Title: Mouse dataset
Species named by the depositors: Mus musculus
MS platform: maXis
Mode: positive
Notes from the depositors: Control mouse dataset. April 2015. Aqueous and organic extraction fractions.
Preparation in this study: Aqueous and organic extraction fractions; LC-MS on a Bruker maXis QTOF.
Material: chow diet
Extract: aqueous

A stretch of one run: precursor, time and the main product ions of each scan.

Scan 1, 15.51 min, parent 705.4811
• {375.192, 26}
• {409.778, 28}
• {436.296, 26}
• {438.288, 27}
• {470.652, 26}
• {546.339, 26}
• {626.730, 30}
• {670.198, 42}
• {670.981, 28}
• {685.454, 57}
• {702.951, 54}
• {703.227, 100}
• {703.489, 51}
• {703.723, 33}

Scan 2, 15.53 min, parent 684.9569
• {371.244, 20}
• {409.762, 31}
• {489.833, 18}
• {554.382, 27}
• {599.403, 28}
• {669.945, 18}
• {670.206, 44}
• {670.453, 33}
• {670.703, 23}
• {681.213, 22}
• {681.450, 31}
• {681.709, 32}
• {681.963, 37}
• {684.961, 100}

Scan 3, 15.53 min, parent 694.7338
• {365.102, 51}
• {410.762, 53}
• {435.249, 38}
• {438.794, 46}
• {513.659, 37}
• {582.946, 37}
• {583.370, 41}
• {583.402, 37}
• {591.400, 51}
• {691.943, 54}
• {692.214, 100}
• {692.467, 79}
• {692.712, 83}
• {693.185, 42}

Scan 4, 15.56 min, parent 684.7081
• {179.111, 11}
• {255.161, 10}
• {380.749, 10}
• {389.258, 12}
• {409.275, 17}
• {438.795, 10}
• {495.904, 12}
• {670.446, 25}
• {681.213, 14}
• {681.459, 29}
• {681.707, 12}
• {682.218, 12}
• {682.797, 11}
• {684.713, 100}

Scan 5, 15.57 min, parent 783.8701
• {240.915, 11}
• {331.209, 10}
• {351.724, 10}
• {659.453, 10}
• {699.961, 12}
• {706.998, 11}
• {729.720, 10}
• {743.240, 17}
• {743.748, 14}
• {746.743, 10}
• {764.514, 10}
• {765.485, 10}
• {780.552, 12}
• {783.869, 100}

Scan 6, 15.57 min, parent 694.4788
• {186.123, 83}
• {424.263, 76}
• {438.284, 69}
• {449.287, 74}
• {496.312, 73}
• {649.426, 66}
• {670.441, 73}
• {691.468, 63}
• {691.968, 63}
• {692.206, 76}
• {692.469, 85}
• {692.711, 98}
• {692.939, 68}
• {692.973, 100}

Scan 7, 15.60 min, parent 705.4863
• {153.033, 60}
• {263.169, 59}
• {386.256, 60}
• {404.246, 57}
• {467.283, 58}
• {613.420, 60}
• {643.336, 60}
• {669.435, 58}
• {670.760, 73}
• {685.215, 72}
• {700.135, 59}
• {702.978, 100}
• {703.221, 90}
• {703.479, 69}

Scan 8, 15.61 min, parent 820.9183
• {175.142, 63}
• {380.736, 100}
• {380.764, 69}
• {467.318, 66}
• {467.803, 57}
• {525.354, 96}
• {525.847, 76}
• {554.373, 72}
• {583.904, 60}
• {764.519, 60}
• {780.011, 64}
• {817.908, 100}
• {818.221, 69}
• {818.570, 98}

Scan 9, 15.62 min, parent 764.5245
• {359.218, 15}
• {397.920, 14}
• {409.267, 20}
• {583.893, 14}
• {599.374, 13}
• {707.263, 15}
• {717.733, 13}
• {720.984, 25}
• {721.231, 32}
• {721.497, 17}
• {721.723, 15}
• {732.228, 15}
• {744.488, 14}
• {764.517, 100}

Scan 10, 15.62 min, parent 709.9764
• {460.348, 23}
• {483.315, 19}
• {695.467, 35}
• {695.693, 18}
• {695.964, 43}
• {696.214, 42}
• {696.496, 20}
• {698.599, 20}
• {706.724, 100}
• {706.978, 82}
• {707.235, 42}
• {707.480, 55}
• {707.889, 19}
• {709.976, 57}

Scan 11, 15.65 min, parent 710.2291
• {366.748, 30}
• {464.958, 29}
• {523.691, 33}
• {547.884, 31}
• {627.982, 33}
• {669.946, 40}
• {695.451, 40}
• {695.975, 46}
• {696.215, 32}
• {706.473, 36}
• {706.727, 48}
• {706.976, 51}
• {707.215, 100}
• {707.482, 51}

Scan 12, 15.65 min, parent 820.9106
• {302.207, 94}
• {313.207, 57}
• {389.249, 91}
• {409.776, 61}
• {467.804, 61}
• {468.319, 55}
• {496.327, 79}
• {554.867, 79}
• {583.381, 63}
• {612.433, 100}
• {817.594, 59}
• {817.897, 92}
• {818.231, 90}
• {818.548, 68}

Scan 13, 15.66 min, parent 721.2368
• {214.134, 8}
• {331.224, 9}
• {374.742, 9}
• {458.804, 8}
• {598.887, 9}
• {634.448, 8}
• {684.463, 9}
• {699.241, 10}
• {706.950, 9}
• {707.231, 11}
• {717.518, 12}
• {717.735, 17}
• {718.477, 8}
• {721.235, 100}

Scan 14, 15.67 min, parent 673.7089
• {156.096, 13}
• {387.250, 13}
• {391.265, 12}
• {410.267, 14}
• {417.270, 15}
• {438.295, 13}
• {576.908, 12}
• {632.679, 12}
• {658.513, 12}
• {670.207, 18}
• {670.450, 14}
• {670.698, 28}
• {670.949, 14}
• {673.703, 100}

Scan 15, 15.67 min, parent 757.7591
• {460.959, 16}
• {493.983, 17}
• {532.380, 16}
• {556.076, 18}
• {695.462, 16}
• {717.473, 19}
• {743.012, 17}
• {744.038, 15}
• {754.235, 15}
• {754.272, 23}
• {754.490, 16}
• {754.984, 16}
• {756.001, 16}
• {757.756, 100}

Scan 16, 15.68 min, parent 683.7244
• {175.133, 53}
• {186.123, 35}
• {417.791, 31}
• {446.283, 33}
• {497.666, 30}
• {583.875, 29}
• {612.430, 28}
• {662.564, 35}
• {680.947, 36}
• {680.983, 45}
• {681.206, 63}
• {681.460, 81}
• {681.709, 100}
• {681.943, 53}

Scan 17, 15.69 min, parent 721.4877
• {346.213, 14}
• {409.260, 15}
• {460.272, 16}
• {546.678, 14}
• {635.913, 14}
• {664.433, 17}
• {677.121, 16}
• {706.756, 16}
• {706.965, 20}
• {707.258, 20}
• {707.492, 29}
• {718.229, 15}
• {718.483, 28}
• {721.490, 100}

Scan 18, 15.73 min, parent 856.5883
• {117.093, 13}
• {389.274, 13}
• {605.893, 14}
• {721.497, 13}
• {746.995, 15}
• {803.223, 26}
• {803.423, 13}
• {803.561, 27}
• {803.875, 22}
• {822.569, 13}
• {836.892, 16}
• {837.248, 29}
• {838.225, 14}
• {856.594, 100}

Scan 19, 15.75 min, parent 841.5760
• {438.277, 31}
• {496.321, 28}
• {582.375, 18}
• {583.927, 17}
• {762.758, 19}
• {789.213, 18}
• {797.234, 19}
• {798.527, 19}
• {822.240, 23}
• {822.551, 38}
• {837.523, 18}
• {837.577, 21}
• {837.894, 32}
• {841.581, 100}

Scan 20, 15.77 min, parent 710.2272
• {410.258, 11}
• {467.310, 14}
• {483.989, 11}
• {533.344, 12}
• {638.716, 13}
• {693.023, 11}
• {695.464, 12}
• {695.714, 15}
• {695.984, 15}
• {696.737, 11}
• {706.971, 17}
• {707.230, 16}
• {708.253, 13}
• {710.229, 100}

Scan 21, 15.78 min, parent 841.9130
• {332.823, 12}
• {429.258, 11}
• {467.313, 16}
• {695.477, 14}
• {721.738, 11}
• {783.854, 15}
• {784.191, 16}
• {803.195, 16}
• {822.209, 27}
• {822.565, 20}
• {822.899, 24}
• {823.566, 14}
• {836.663, 11}
• {841.918, 100}

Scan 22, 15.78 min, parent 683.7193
• {233.814, 30}
• {332.881, 29}
• {441.262, 31}
• {487.836, 28}
• {489.825, 28}
• {525.364, 41}
• {592.233, 35}
• {619.369, 29}
• {669.943, 40}
• {679.453, 30}
• {681.209, 100}
• {681.285, 29}
• {681.460, 76}
• {681.943, 29}

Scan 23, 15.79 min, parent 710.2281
• {377.908, 17}
• {497.324, 26}
• {551.358, 18}
• {555.354, 15}
• {569.018, 14}
• {692.217, 17}
• {695.457, 32}
• {698.651, 15}
• {706.808, 29}
• {706.967, 28}
• {707.222, 21}
• {707.469, 14}
• {707.981, 28}
• {710.234, 100}

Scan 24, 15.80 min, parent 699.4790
• {108.086, 17}
• {186.120, 17}
• {343.233, 17}
• {401.928, 17}
• {411.921, 17}
• {467.924, 17}
• {564.395, 22}
• {612.922, 19}
• {658.911, 17}
• {663.963, 17}
• {684.470, 26}
• {684.708, 23}
• {696.442, 35}
• {699.478, 100}

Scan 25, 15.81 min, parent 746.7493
• {359.237, 17}
• {464.654, 17}
• {505.318, 20}
• {665.426, 20}
• {702.935, 18}
• {707.506, 16}
• {731.957, 21}
• {732.008, 19}
• {732.244, 17}
• {732.748, 17}
• {742.999, 21}
• {743.493, 44}
• {743.742, 17}
• {746.757, 100}

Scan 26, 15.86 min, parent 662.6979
• {115.077, 42}
• {186.124, 43}
• {402.254, 37}
• {518.356, 56}
• {546.045, 36}
• {555.901, 38}
• {583.393, 45}
• {614.859, 34}
• {625.819, 37}
• {648.677, 64}
• {658.961, 37}
• {659.693, 64}
• {660.194, 42}
• {662.697, 100}

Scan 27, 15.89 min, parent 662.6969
• {208.136, 17}
• {315.937, 20}
• {343.217, 22}
• {402.259, 19}
• {527.161, 22}
• {549.495, 17}
• {648.474, 21}
• {659.175, 26}
• {659.204, 50}
• {659.432, 41}
• {659.691, 27}
• {659.958, 28}
• {660.423, 25}
• {662.689, 100}

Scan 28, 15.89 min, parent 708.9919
• {274.174, 23}
• {380.227, 22}
• {525.339, 22}
• {555.858, 21}
• {584.758, 21}
• {649.422, 24}
• {661.943, 21}
• {673.447, 25}
• {706.266, 27}
• {706.465, 31}
• {706.721, 100}
• {706.954, 39}
• {707.438, 33}
• {707.478, 33}

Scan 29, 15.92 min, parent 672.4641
• {301.199, 70}
• {365.109, 61}
• {397.254, 55}
• {403.270, 56}
• {446.313, 57}
• {467.311, 86}
• {482.820, 68}
• {488.306, 58}
• {584.821, 70}
• {647.770, 59}
• {647.891, 67}
• {669.952, 100}
• {670.444, 98}
• {670.695, 98}

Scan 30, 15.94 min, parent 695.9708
• {197.108, 62}
• {248.032, 52}
• {313.192, 53}
• {380.248, 50}
• {381.231, 71}
• {388.234, 63}
• {429.274, 55}
• {440.961, 51}
• {444.299, 53}
• {446.299, 52}
• {641.436, 100}
• {672.690, 66}
• {692.468, 56}
• {695.973, 83}
